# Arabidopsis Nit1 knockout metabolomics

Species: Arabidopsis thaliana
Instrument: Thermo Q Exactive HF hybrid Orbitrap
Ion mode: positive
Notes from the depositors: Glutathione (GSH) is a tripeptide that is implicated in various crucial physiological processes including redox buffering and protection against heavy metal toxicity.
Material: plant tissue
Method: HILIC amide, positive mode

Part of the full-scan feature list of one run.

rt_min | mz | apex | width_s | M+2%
9.08 | 184.7602 | 1.0e6 | 4 | -
9.08 | 91.7829 | 9.9e5 | 2 | -
9.09 | 369.2501 | 5.8e6 | 3 | -
9.09 | 60.0559 | 2.7e6 | 2 | -
9.09 | 78.5471 | 1.0e6 | 2 | -
9.09 | 132.9834 | 8.7e5 | 2 | -
9.09 | 129.3136 | 8.6e5 | 2 | -
9.09 | 233.6551 | 1.0e6 | 2 | -
9.09 | 305.1459 | 8.5e5 | 3 | -
9.10 | 98.9842 | 3.2e6 | 3 | -
9.10 | 66.0684 | 1.4e6 | 2 | -
9.11 | 311.1342 | 6.9e6 | 4 | -
9.11 | 77.2806 | 3.6e6 | 4 | -
9.11 | 261.0544 | 3.3e6 | 3 | -
9.11 | 323.1089 | 1.7e6 | 2 | -
9.11 | 146.0813 | 1.4e6 | 26 | -
9.11 | 219.0978 | 1.4e6 | 12 | -
9.11 | 77.2820 | 2.3e6 | 4 | -
9.11 | 163.0714 | 1.8e6 | 2 | -
9.12 | 172.1208 | 3.3e6 | 2 | -
9.12 | 343.2343 | 1.9e6 | 2 | -
9.12 | 174.1603 | 8.1e5 | 2 | -
9.13 | 142.0266 | 2.9e6 | 9 | -
9.13 | 61.0399 | 1.3e6 | 7 | -
9.13 | 221.0854 | 8.5e5 | 8 | -
9.13 | 300.1195 | 6.7e6 | 3 | -
9.13 | 273.1085 | 5.5e6 | 4 | -
9.13 | 205.0823 | 2.7e6 | 4 | -
9.13 | 133.0609 | 2.2e6 | 13 | -
9.13 | 282.1186 | 1.4e6 | 12 | -
9.13 | 337.1612 | 1.3e6 | 7 | -
9.13 | 358.2106 | 9.6e5 | 2 | -
9.13 | 222.0608 | 8.8e5 | 3 | -
9.13 | 144.9823 | 8.1e5 | 6 | -
9.14 | 342.1400 | 5.1e6 | 3 | -
9.14 | 190.1320 | 1.4e6 | 2 | -
9.14 | 372.2011 | 1.3e6 | 2 | -
9.14 | 324.1294 | 1.2e6 | 2 | -
9.14 | 279.1190 | 1.0e6 | 4 | -
9.14 | 270.1005 | 8.7e5 | 2 | -
9.14 | 188.1507 | 8.6e5 | 2 | -
9.15 | 258.1564 | 1.8e6 | 4 | -
9.15 | 252.1080 | 2.9e6 | 4 | -
9.16 | 321.1297 | 6.1e6 | 3 | -
9.16 | 130.0864 | 6.0e6 | 3 | -
9.16 | 118.0864 | 2.7e6 | 14 | -
9.16 | 84.0809 | 2.3e6 | 2 | -
9.16 | 360.1507 | 1.7e6 | 4 | -
9.16 | 344.1346 | 9.1e5 | 2 | -
9.17 | 128.0707 | 6.2e6 | 2 | -
9.17 | 190.1575 | 3.8e6 | 2 | -
9.17 | 276.1193 | 2.8e6 | 2 | -
9.17 | 233.1611 | 1.1e6 | 3 | -
9.18 | 238.0924 | 5.7e6 | 9 | -
9.18 | 259.0929 | 4.7e6 | 8 | -
9.18 | 180.0880 | 2.0e6 | 2 | -
9.18 | 184.0281 | 1.6e6 | 3 | -
9.18 | 266.0876 | 1.4e6 | 6 | -
9.18 | 395.1303 | 1.2e6 | 4 | -
9.19 | 244.1662 | 9.8e5 | 3 | -
9.19 | 124.0961 | 9.4e5 | 3 | -
9.19 | 360.0705 | 8.1e5 | 3 | -
9.20 | 100.0758 | 6.9e6 | 7 | -
9.20 | 251.0958 | 1.4e6 | 7 | -
9.20 | 434.1875 | 2.4e6 | 3 | -
9.20 | 173.1399 | 1.1e6 | 4 | -
9.20 | 297.1185 | 1.0e6 | 8 | -
9.20 | 550.1987 | 8.8e5 | 2 | -
9.20 | 202.0712 | 8.2e5 | 5 | -
9.21 | 439.1428 | 1.1e6 | 3 | -
9.22 | 256.0854 | 4.8e6 | 3 | 5
9.23 | 260.1721 | 1.7e6 | 3 | -
9.23 | 492.1931 | 1.1e6 | 3 | -
9.24 | 263.0879 | 3.4e6 | 12 | -
9.24 | 177.0872 | 2.2e6 | 4 | -
9.24 | 77.5266 | 1.2e6 | 7 | -
9.24 | 130.0501 | 7.1e6 | 5 | -
9.24 | 293.0983 | 2.5e6 | 11 | -
9.24 | 235.0929 | 1.8e6 | 3 | -
9.24 | 232.0818 | 1.4e6 | 7 | -
9.25 | 247.1403 | 1.1e6 | 4 | -
9.26 | 275.1354 | 5.1e6 | 3 | -
9.27 | 100.0758 | 7.3e6 | 9 | -
9.28 | 72.0809 | 5.6e6 | 3 | -
9.28 | 204.0870 | 4.7e6 | 3 | -
9.28 | 364.1177 | 4.0e6 | 2 | -
9.28 | 338.1562 | 3.3e6 | 4 | -
9.28 | 263.1717 | 3.1e6 | 5 | -
9.28 | 84.0445 | 2.5e6 | 4 | -
9.28 | 367.1400 | 1.5e6 | 8 | -
9.28 | 184.0660 | 1.3e6 | 3 | -
9.28 | 470.1446 | 9.1e5 | 3 | -
9.29 | 307.0963 | 6.5e6 | 2 | 3
9.29 | 88.0758 | 4.6e6 | 33 | -
9.29 | 295.0599 | 2.8e6 | 2 | -
9.29 | 118.0653 | 1.9e6 | 42 | -
9.29 | 209.1392 | 9.9e5 | 2 | -
9.31 | 74.0602 | 2.6e6 | 7 | -
9.31 | 156.0845 | 1.2e6 | 6 | -
9.32 | 165.0737 | 3.1e6 | 4 | -
9.32 | 84.0445 | 2.8e6 | 6 | -
9.32 | 74.0238 | 1.6e6 | 3 | -
9.32 | 156.0689 | 1.1e6 | 3 | -
9.32 | 347.1405 | 1.4e6 | 4 | -
9.33 | 178.0589 | 9.2e5 | 6 | -
9.34 | 111.0554 | 1.2e6 | 6 | -
9.35 | 118.0864 | 3.1e6 | 10 | -
9.35 | 157.0745 | 1.9e6 | 6 | -
9.35 | 296.0300 | 8.2e5 | 5 | -
9.35 | 170.0926 | 4.7e6 | 3 | -
9.35 | 163.1331 | 2.4e6 | 84 | -
9.35 | 259.1292 | 1.4e6 | 3 | -
9.35 | 342.1400 | 1.3e6 | 2 | -
9.36 | 100.0758 | 7.0e6 | 5 | -
9.37 | 277.1510 | 3.9e6 | 2 | -
9.37 | 343.1239 | 3.2e6 | 3 | -
9.37 | 365.1057 | 1.1e6 | 2 | -
9.37 | 248.1971 | 9.0e5 | 2 | -
9.38 | 307.1980 | 1.9e6 | 2 | -
9.40 | 70.0655 | 3.9e6 | 4 | -
9.40 | 175.7587 | 3.9e6 | 2 | -
9.40 | 174.4830 | 3.9e6 | 2 | -
9.40 | 177.9830 | 2.7e6 | 3 | -
9.40 | 172.3236 | 2.6e6 | 3 | -
9.40 | 697.4550 | 2.1e6 | 2 | -
9.40 | 157.1084 | 1.6e6 | 4 | -
9.41 | 177.9857 | 3.0e6 | 5 | -
9.41 | 172.3212 | 2.9e6 | 6 | -
9.41 | 87.3058 | 1.6e6 | 3 | -
9.41 | 112.0870 | 1.0e6 | 3 | -
9.41 | 373.2449 | 9.1e5 | 2 | -
9.41 | 87.3075 | 9.1e5 | 3 | -
9.41 | 87.0794 | 8.6e5 | 2 | -
9.41 | 197.1014 | 1.3e6 | 6 | -
9.41 | 178.1264 | 8.4e5 | 4 | -
9.43 | 175.1333 | 3.5e6 | 5 | -
9.43 | 175.0778 | 3.1e6 | 5 | -
9.43 | 175.7555 | 1.2e6 | 4 | -
9.43 | 174.4862 | 1.2e6 | 3 | -
9.44 | 175.1634 | 1.8e6 | 2 | -
9.44 | 175.1469 | 8.6e5 | 5 | -
9.44 | 205.1300 | 8.2e5 | 6 | -
9.44 | 109.0286 | 5.6e6 | 2 | -
9.44 | 218.1503 | 9.6e5 | 3 | -
9.44 | 207.0055 | 9.3e5 | 2 | -
9.45 | 243.0269 | 3.1e6 | 3 | -
9.45 | 112.0871 | 1.1e6 | 9 | -
9.46 | 114.1028 | 1.6e6 | 11 | -
9.46 | 522.2036 | 6.8e6 | 2 | -
9.47 | 350.2285 | 4.6e6 | 3 | -
9.47 | 351.2132 | 3.6e6 | 6 | -
9.47 | 244.0932 | 1.4e6 | 3 | -
9.47 | 275.0531 | 1.2e6 | 2 | -
9.48 | 246.1816 | 1.5e6 | 3 | -
9.48 | 175.0791 | 9.2e5 | 6 | -
9.49 | 84.0809 | 4.9e6 | 2 | -
9.49 | 276.1195 | 2.3e6 | 3 | -
9.49 | 221.1499 | 2.0e6 | 6 | -
9.49 | 74.0602 | 1.2e6 | 32 | -
9.49 | 189.1350 | 9.8e5 | 10 | -
9.49 | 148.1103 | 1.0e6 | 2 | -
9.49 | 132.1327 | 9.6e5 | 11 | -
9.50 | 129.1024 | 2.0e6 | 4 | -
9.50 | 214.0994 | 8.5e5 | 5 | -
9.51 | 84.0809 | 5.8e6 | 3 | -
9.51 | 355.1552 | 1.9e6 | 5 | -
9.52 | 304.2235 | 3.0e6 | 4 | -
9.52 | 307.1617 | 1.8e6 | 6 | -
9.52 | 157.0804 | 1.6e6 | 10 | -
9.52 | 289.1512 | 1.1e6 | 4 | -
9.52 | 351.1879 | 9.9e5 | 4 | -
9.53 | 117.0740 | 3.2e6 | 1 | -
9.54 | 411.2720 | 6.8e6 | 5 | 4
9.54 | 70.0653 | 4.8e6 | 2 | -
9.54 | 175.1121 | 1.8e6 | 3 | -
9.54 | 318.2028 | 1.3e6 | 3 | -
9.54 | 393.2349 | 4.6e6 | 3 | -
9.54 | 203.1029 | 3.7e6 | 3 | -
9.54 | 265.1873 | 1.1e6 | 2 | -
9.54 | 293.2340 | 9.7e5 | 5 | -
9.55 | 100.0758 | 7.0e6 | 7 | -
9.55 | 97.0762 | 1.0e6 | 3 | -
9.55 | 392.1436 | 8.3e5 | 2 | -
9.56 | 260.0534 | 3.5e6 | 3 | -
9.56 | 316.1637 | 1.0e6 | 4 | -
9.57 | 146.1654 | 6.8e6 | 9 | -
9.57 | 301.2239 | 4.3e6 | 3 | -
9.57 | 98.9843 | 1.8e6 | 5 | -
9.57 | 273.1197 | 1.7e6 | 4 | -
9.57 | 246.1565 | 1.2e6 | 4 | -
9.57 | 409.2298 | 9.4e5 | 3 | -
9.57 | 278.0640 | 1.4e6 | 5 | -
9.57 | 116.0661 | 8.1e5 | 4 | -
9.58 | 100.0758 | 7.2e6 | 2 | -
9.59 | 247.1404 | 1.9e6 | 3 | -
9.59 | 73.2939 | 1.2e6 | 6 | -
9.59 | 375.1989 | 1.1e6 | 2 | -
9.59 | 264.1923 | 1.1e6 | 3 | -
9.60 | 204.1346 | 3.4e6 | 3 | -
9.61 | 262.1037 | 2.2e6 | 3 | -
